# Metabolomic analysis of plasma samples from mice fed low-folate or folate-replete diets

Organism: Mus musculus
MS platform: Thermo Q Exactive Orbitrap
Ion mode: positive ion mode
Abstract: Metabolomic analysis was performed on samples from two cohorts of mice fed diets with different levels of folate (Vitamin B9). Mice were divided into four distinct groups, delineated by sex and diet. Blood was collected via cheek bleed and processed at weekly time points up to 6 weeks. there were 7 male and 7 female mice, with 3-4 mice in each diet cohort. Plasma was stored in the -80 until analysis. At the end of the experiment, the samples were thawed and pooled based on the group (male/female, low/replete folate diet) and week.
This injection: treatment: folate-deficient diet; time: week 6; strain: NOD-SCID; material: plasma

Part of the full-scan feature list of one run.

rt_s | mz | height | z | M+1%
381 | 626.005 | 1.0e5 | - | -
381 | 161.096 | 9.1e4 | - | -
381 | 166.123 | 9.0e4 | - | -
381 | 87.175 | 7.2e4 | - | -
382 | 365.207 | 4.3e5 | - | -
382 | 188.140 | 2.5e5 | - | -
382 | 151.058 | 2.5e5 | - | -
382 | 842.402 | 2.5e5 | 3 | 80
382 | 814.627 | 2.1e5 | 1 | 55
382 | 836.609 | 2.1e5 | - | -
382 | 895.778 | 1.8e5 | - | -
382 | 151.056 | 1.6e5 | - | -
382 | 157.097 | 1.3e5 | - | -
382 | 205.176 | 1.3e5 | - | -
382 | 759.535 | 1.1e5 | - | -
382 | 787.660 | 1.0e5 | - | -
382 | 108.060 | 9.2e4 | - | -
382 | 180.102 | 7.9e4 | - | -
383 | 409.186 | 7.0e5 | 1 | 25
383 | 188.061 | 5.2e5 | - | -
383 | 115.054 | 2.5e5 | - | -
383 | 211.980 | 2.5e5 | - | -
383 | 205.106 | 2.3e5 | - | -
383 | 828.895 | 1.7e5 | - | -
383 | 134.031 | 1.5e5 | - | -
383 | 265.035 | 1.5e5 | - | -
383 | 81.045 | 1.3e5 | - | -
383 | 771.239 | 1.3e5 | - | -
383 | 87.510 | 1.1e5 | - | -
383 | 84.620 | 9.1e4 | - | -
383 | 417.188 | 9.0e4 | - | -
383 | 283.140 | 7.8e4 | - | -
383 | 833.585 | 7.7e4 | - | -
385 | 212.015 | 2.9e5 | - | -
385 | 212.081 | 2.8e5 | - | -
385 | 150.052 | 2.7e5 | - | -
385 | 160.076 | 2.6e5 | - | -
385 | 150.064 | 2.5e5 | - | -
385 | 157.072 | 2.2e5 | - | -
385 | 194.022 | 2.2e5 | - | -
385 | 396.168 | 1.5e5 | - | -
385 | 265.155 | 1.5e5 | - | -
385 | 896.112 | 1.4e5 | 3 | 130
385 | 150.010 | 1.3e5 | - | -
385 | 111.059 | 1.3e5 | - | -
385 | 228.036 | 9.8e4 | - | -
385 | 138.066 | 7.7e4 | - | -
385 | 132.992 | 7.6e4 | - | -
386 | 115.112 | 6.2e5 | - | -
386 | 789.617 | 4.1e5 | - | -
386 | 130.065 | 3.9e5 | - | -
386 | 140.044 | 3.7e5 | - | -
386 | 107.065 | 2.4e5 | - | -
386 | 410.105 | 1.9e5 | - | -
386 | 255.005 | 1.7e5 | - | -
386 | 460.149 | 1.4e5 | - | -
386 | 91.054 | 1.4e5 | - | -
386 | 212.060 | 1.3e5 | - | -
386 | 125.000 | 1.0e5 | - | -
386 | 171.117 | 1.0e5 | - | -
386 | 217.994 | 9.5e4 | - | -
387 | 213.094 | 5.4e5 | - | -
387 | 228.082 | 4.1e5 | - | -
387 | 312.111 | 3.5e5 | - | -
387 | 142.065 | 2.6e5 | - | -
387 | 416.027 | 1.8e5 | - | -
387 | 267.134 | 1.8e5 | - | -
387 | 745.217 | 1.2e5 | - | -
387 | 195.123 | 1.1e5 | - | -
387 | 896.777 | 1.1e5 | - | -
387 | 144.077 | 8.9e4 | - | -
388 | 194.085 | 6.9e5 | - | -
388 | 168.069 | 6.1e5 | - | -
388 | 188.079 | 5.6e5 | - | -
388 | 143.073 | 4.3e5 | - | -
388 | 416.185 | 3.5e5 | - | -
388 | 205.107 | 3.1e5 | - | -
388 | 117.057 | 3.0e5 | - | -
388 | 765.226 | 2.8e5 | 1 | 44
388 | 87.399 | 2.1e5 | - | -
388 | 84.508 | 1.6e5 | - | -
388 | 166.053 | 1.1e5 | - | -
388 | 206.140 | 1.1e5 | - | -
388 | 188.085 | 1.1e5 | - | -
388 | 96.064 | 8.8e4 | - | -
388 | 98.071 | 8.0e4 | - | -
388 | 124.089 | 7.0e4 | - | -
389 | 145.986 | 3.5e5 | - | -
389 | 262.128 | 3.0e5 | - | -
389 | 189.068 | 2.8e5 | - | -
389 | 206.095 | 2.2e5 | - | -
389 | 205.089 | 1.9e5 | - | -
389 | 334.093 | 1.3e5 | - | -
389 | 259.020 | 1.2e5 | - | -
389 | 212.897 | 1.2e5 | - | -
389 | 283.074 | 1.1e5 | - | -
389 | 87.510 | 1.0e5 | - | -
389 | 127.050 | 1.0e5 | - | -
389 | 123.117 | 7.5e4 | - | -
389 | 283.123 | 7.0e4 | - | -
391 | 212.105 | 6.7e5 | - | -
391 | 821.268 | 2.5e5 | - | -
391 | 218.175 | 2.1e5 | - | -
391 | 188.092 | 1.3e5 | - | -
391 | 432.087 | 1.1e5 | - | -
391 | 277.199 | 1.0e5 | - | -
391 | 80.049 | 7.6e4 | - | -
392 | 155.045 | 3.2e5 | - | -
392 | 217.107 | 1.5e5 | - | -
392 | 752.517 | 1.3e5 | - | -
392 | 100.112 | 1.2e5 | - | -
392 | 213.160 | 9.1e4 | - | -
392 | 171.109 | 9.0e4 | - | -
392 | 150.077 | 8.4e4 | - | -
393 | 877.768 | 3.1e5 | 1 | 38
393 | 192.131 | 1.1e5 | - | -
393 | 168.113 | 8.9e4 | - | -
393 | 137.096 | 8.8e4 | - | -
393 | 757.554 | 7.9e4 | - | -
394 | 282.119 | 5.7e5 | - | -
394 | 820.265 | 4.4e5 | - | -
394 | 276.196 | 4.4e5 | - | -
394 | 353.207 | 1.0e5 | - | -
395 | 138.055 | 6.9e5 | - | -
395 | 318.125 | 1.5e5 | - | -
395 | 212.116 | 9.8e4 | - | -
395 | 245.150 | 6.0e4 | - | -
396 | 877.936 | 3.3e5 | - | -
396 | 752.660 | 1.2e5 | - | -
396 | 172.097 | 1.1e5 | - | -
396 | 87.044 | 9.4e4 | - | -
396 | 151.097 | 6.8e4 | - | -
398 | 172.061 | 2.9e5 | - | -
398 | 196.072 | 2.8e5 | - | -
398 | 497.134 | 2.7e5 | - | -
398 | 171.077 | 1.4e5 | - | -
398 | 434.038 | 1.1e5 | - | -
398 | 168.077 | 7.9e4 | - | -
398 | 322.910 | 6.7e4 | - | -
399 | 139.050 | 7.1e5 | - | -
399 | 423.183 | 3.6e5 | - | -
399 | 105.954 | 2.8e5 | - | -
399 | 752.804 | 1.6e5 | - | -
399 | 764.369 | 1.5e5 | - | -
399 | 210.899 | 1.4e5 | - | -
399 | 101.071 | 8.8e4 | - | -
399 | 331.002 | 8.7e4 | - | -
399 | 195.088 | 7.7e4 | - | -
399 | 297.160 | 7.6e4 | - | -
400 | 231.170 | 5.8e5 | - | -
400 | 237.911 | 3.4e5 | - | -
400 | 123.964 | 2.2e5 | - | -
400 | 144.066 | 1.9e5 | - | -
400 | 199.064 | 1.4e5 | - | -
400 | 312.120 | 1.4e5 | - | -
400 | 212.033 | 1.3e5 | - | -
400 | 214.144 | 1.0e5 | - | -
400 | 243.149 | 9.5e4 | - | -
400 | 394.189 | 9.0e4 | - | -
400 | 787.663 | 8.6e4 | - | -
400 | 151.087 | 8.0e4 | - | -
400 | 186.113 | 8.0e4 | - | -
401 | 126.055 | 1.6e5 | - | -
401 | 878.605 | 1.5e5 | - | -
401 | 130.061 | 1.4e5 | - | -
401 | 222.097 | 1.2e5 | - | -
401 | 873.849 | 1.0e5 | - | -
401 | 126.091 | 9.9e4 | - | -
401 | 498.137 | 7.2e4 | - | -
401 | 124.039 | 7.2e4 | - | -
401 | 74.068 | 6.9e4 | - | -
402 | 211.069 | 4.6e5 | - | -
402 | 455.180 | 4.3e5 | - | -
402 | 266.075 | 3.7e5 | - | -
402 | 152.047 | 3.5e5 | - | -
402 | 487.178 | 3.2e5 | - | -
402 | 204.087 | 2.6e5 | - | -
402 | 168.138 | 2.4e5 | - | -
402 | 192.888 | 1.1e5 | - | -
402 | 167.082 | 9.2e4 | - | -
402 | 421.200 | 9.1e4 | - | -
402 | 119.086 | 7.9e4 | - | -
402 | 342.118 | 6.6e4 | - | -
404 | 878.437 | 3.0e5 | - | -
404 | 244.079 | 2.7e5 | - | -
404 | 519.116 | 2.1e5 | - | -
404 | 236.916 | 1.3e5 | - | -
404 | 752.946 | 1.3e5 | - | -
404 | 190.090 | 8.9e4 | - | -
404 | 177.055 | 8.8e4 | - | -
404 | 303.155 | 8.2e4 | - | -
404 | 97.040 | 7.4e4 | - | -
404 | 225.123 | 6.8e4 | - | -
405 | 194.118 | 4.0e5 | - | -
405 | 212.109 | 3.0e5 | - | -
405 | 140.118 | 2.4e5 | - | -
405 | 186.076 | 1.6e5 | - | -
405 | 143.082 | 1.2e5 | - | -
405 | 212.116 | 1.1e5 | - | -
406 | 229.155 | 4.5e5 | - | -
406 | 119.016 | 4.0e5 | - | -
406 | 172.116 | 3.8e5 | - | -
406 | 176.092 | 1.5e5 | - | -
406 | 359.145 | 1.1e5 | - | -
406 | 198.112 | 1.0e5 | - | -
406 | 194.886 | 8.9e4 | - | -
406 | 136.043 | 7.8e4 | - | -
406 | 208.108 | 7.7e4 | - | -
407 | 90.091 | 5.7e5 | - | -
407 | 878.103 | 4.6e5 | - | -
407 | 150.113 | 3.7e5 | - | -
407 | 204.134 | 2.5e5 | - | -
407 | 396.916 | 2.3e5 | - | -
407 | 828.644 | 1.9e5 | - | -
407 | 84.508 | 1.5e5 | - | -
407 | 322.187 | 1.4e5 | - | -
407 | 393.290 | 9.5e4 | - | -
407 | 154.086 | 9.4e4 | - | -
407 | 366.210 | 7.3e4 | - | -
407 | 251.139 | 6.9e4 | - | -
408 | 113.107 | 1.9e5 | - | -
408 | 182.067 | 1.6e5 | - | -
408 | 190.098 | 1.0e5 | - | -
408 | 152.082 | 1.0e5 | - | -
408 | 173.117 | 9.8e4 | - | -
408 | 396.168 | 7.8e4 | - | -
410 | 286.076 | 5.3e5 | - | -
410 | 305.134 | 5.0e5 | - | -
410 | 198.087 | 4.9e5 | - | -
410 | 291.031 | 4.7e5 | - | -
410 | 139.044 | 3.1e5 | - | -
410 | 212.013 | 3.1e5 | - | -
410 | 190.107 | 1.5e5 | - | -
410 | 227.064 | 1.2e5 | - | -
410 | 93.045 | 9.9e4 | - | -
410 | 833.585 | 8.2e4 | - | -
410 | 195.123 | 7.4e4 | - | -
410 | 228.072 | 7.4e4 | - | -
410 | 136.037 | 7.2e4 | - | -
410 | 139.041 | 6.9e4 | - | -
411 | 114.055 | 4.8e5 | - | -
411 | 140.048 | 3.9e5 | - | -
411 | 354.156 | 2.4e5 | - | -
411 | 134.081 | 2.3e5 | - | -
411 | 193.095 | 1.9e5 | - | -
411 | 893.576 | 1.8e5 | - | -
411 | 657.202 | 1.6e5 | - | -
411 | 228.134 | 1.5e5 | - | -
411 | 359.112 | 1.3e5 | - | -
411 | 285.079 | 1.3e5 | - | -
411 | 828.895 | 1.2e5 | - | -
411 | 842.403 | 1.2e5 | 3 | 117
411 | 217.068 | 1.2e5 | - | -
411 | 208.191 | 1.1e5 | - | -
411 | 434.334 | 9.8e4 | - | -
411 | 371.315 | 9.6e4 | - | -
411 | 84.395 | 9.6e4 | - | -
411 | 364.053 | 7.6e4 | - | -
411 | 168.066 | 6.8e4 | - | -
412 | 729.368 | 3.4e5 | 1 | 44
412 | 213.123 | 2.4e5 | - | -
412 | 614.180 | 2.4e5 | - | -
412 | 290.035 | 1.7e5 | - | -
412 | 769.658 | 1.4e5 | - | -
412 | 754.217 | 1.3e5 | - | -
412 | 367.150 | 1.3e5 | - | -
412 | 735.571 | 1.0e5 | - | -
412 | 180.077 | 8.6e4 | - | -
412 | 439.211 | 8.4e4 | - | -
412 | 785.649 | 8.3e4 | - | -
412 | 161.092 | 8.3e4 | - | -
412 | 256.129 | 7.2e4 | - | -
412 | 146.983 | 7.1e4 | - | -
412 | 773.585 | 6.0e4 | - | -
413 | 405.199 | 2.6e5 | - | -
413 | 241.998 | 2.0e5 | - | -
413 | 261.121 | 1.6e5 | - | -
413 | 369.008 | 9.7e4 | - | -
413 | 330.931 | 9.4e4 | - | -
413 | 205.118 | 7.7e4 | - | -
413 | 211.169 | 7.3e4 | - | -
413 | 167.034 | 7.1e4 | - | -
414 | 240.096 | 3.0e5 | - | -
414 | 139.055 | 2.5e5 | - | -
414 | 139.093 | 2.3e5 | - | -
414 | 125.107 | 1.6e5 | - | -
414 | 286.153 | 1.0e5 | - | -
415 | 201.087 | 3.6e5 | - | -
415 | 302.121 | 2.9e5 | - | -
415 | 218.114 | 2.0e5 | - | -
415 | 234.918 | 1.3e5 | - | -
415 | 245.077 | 1.1e5 | - | -
415 | 209.056 | 7.8e4 | - | -
417 | 729.869 | 2.0e5 | - | -
417 | 656.169 | 6.7e4 | - | -
418 | 103.955 | 4.7e5 | - | -
418 | 111.055 | 3.4e5 | - | -
418 | 391.960 | 1.4e5 | - | -
418 | 188.103 | 1.3e5 | - | -
418 | 182.102 | 1.0e5 | - | -
418 | 182.081 | 1.0e5 | - | -
418 | 120.066 | 9.9e4 | - | -
418 | 615.183 | 9.1e4 | - | -
418 | 139.008 | 8.9e4 | - | -
418 | 756.551 | 8.6e4 | - | -
419 | 128.954 | 2.7e5 | - | -
419 | 74.024 | 2.4e5 | - | -
419 | 871.276 | 2.3e5 | - | -
419 | 769.408 | 2.2e5 | - | -
419 | 203.053 | 1.8e5 | - | -
419 | 159.076 | 1.8e5 | - | -
419 | 188.128 | 1.2e5 | - | -
419 | 173.117 | 9.4e4 | - | -
419 | 322.910 | 7.5e4 | - | -
419 | 128.082 | 7.4e4 | - | -
419 | 366.210 | 7.1e4 | - | -
420 | 828.142 | 1.1e5 | - | -
420 | 827.262 | 1.0e5 | - | -
421 | 870.990 | 7.2e5 | - | -
421 | 878.269 | 2.8e5 | - | -
421 | 762.116 | 1.2e5 | - | -
421 | 144.928 | 9.0e4 | - | -
421 | 304.899 | 8.2e4 | - | -
421 | 275.104 | 7.9e4 | - | -
421 | 166.975 | 7.7e4 | - | -
421 | 228.232 | 7.2e4 | - | -
421 | 229.199 | 6.0e4 | - | -
423 | 217.155 | 4.7e5 | - | -
423 | 212.075 | 1.1e5 | - | -
423 | 232.118 | 8.4e4 | - | -
424 | 870.560 | 5.8e5 | - | -
424 | 871.132 | 4.8e5 | - | -
424 | 166.072 | 3.1e5 | - | -
424 | 828.549 | 1.1e5 | - | -
424 | 230.102 | 8.8e4 | - | -
424 | 154.086 | 7.8e4 | - | -
424 | 331.002 | 5.8e4 | - | -
424 | 168.113 | 5.7e4 | - | -
425 | 212.105 | 6.4e5 | - | -
425 | 126.103 | 5.9e5 | - | -
425 | 84.081 | 2.4e5 | - | -
425 | 186.160 | 2.0e5 | - | -
425 | 289.089 | 1.8e5 | - | -
425 | 195.088 | 8.3e4 | - | -
425 | 210.113 | 7.3e4 | - | -
425 | 151.097 | 6.8e4 | - | -
426 | 129.102 | 4.1e5 | - | -
426 | 768.656 | 2.7e5 | 2 | 122
426 | 273.048 | 1.7e5 | - | -
426 | 244.118 | 8.6e4 | - | -
426 | 183.102 | 7.1e4 | - | -
427 | 295.129 | 6.9e5 | - | -
427 | 178.107 | 4.1e5 | - | -
427 | 910.433 | 2.1e5 | - | -
427 | 212.112 | 2.0e5 | - | -
427 | 283.126 | 1.8e5 | - | -
427 | 877.330 | 1.2e5 | - | -
427 | 985.475 | 1.1e5 | - | -
427 | 396.168 | 1.1e5 | - | -
427 | 184.108 | 1.0e5 | - | -
427 | 420.332 | 9.6e4 | - | -
427 | 212.062 | 8.1e4 | - | -
429 | 257.074 | 5.3e5 | - | -
429 | 768.907 | 4.5e5 | - | -
429 | 212.109 | 2.1e5 | - | -
429 | 835.116 | 2.1e5 | - | -
429 | 84.508 | 1.3e5 | - | -
429 | 196.064 | 1.3e5 | - | -
429 | 501.300 | 1.2e5 | - | -
429 | 165.088 | 1.1e5 | - | -
429 | 215.035 | 1.0e5 | - | -
429 | 380.173 | 9.1e4 | - | -
429 | 208.108 | 8.7e4 | - | -
429 | 400.887 | 8.7e4 | - | -
429 | 102.091 | 8.6e4 | - | -
429 | 740.391 | 7.7e4 | - | -
429 | 87.044 | 6.5e4 | - | -
430 | 734.257 | 4.2e5 | - | -
430 | 854.984 | 2.3e5 | - | -
430 | 187.108 | 2.0e5 | - | -
430 | 87.399 | 1.9e5 | - | -
430 | 781.503 | 1.8e5 | - | -
430 | 109.076 | 1.2e5 | - | -
430 | 251.000 | 9.4e4 | - | -
430 | 87.510 | 8.7e4 | - | -
430 | 180.102 | 8.2e4 | - | -
430 | 211.169 | 6.8e4 | - | -
431 | 240.109 | 7.1e5 | - | -
431 | 834.715 | 5.2e5 | - | -
431 | 910.933 | 4.6e5 | 2 | 56
431 | 834.417 | 4.4e5 | - | -
431 | 212.012 | 2.6e5 | - | -
431 | 123.097 | 2.3e5 | - | -
431 | 981.193 | 1.8e5 | - | -
431 | 257.186 | 1.7e5 | - | -
431 | 421.200 | 1.5e5 | - | -
431 | 189.123 | 1.3e5 | - | -
431 | 296.132 | 1.3e5 | - | -
431 | 374.213 | 1.1e5 | - | -
431 | 270.148 | 9.7e4 | - | -
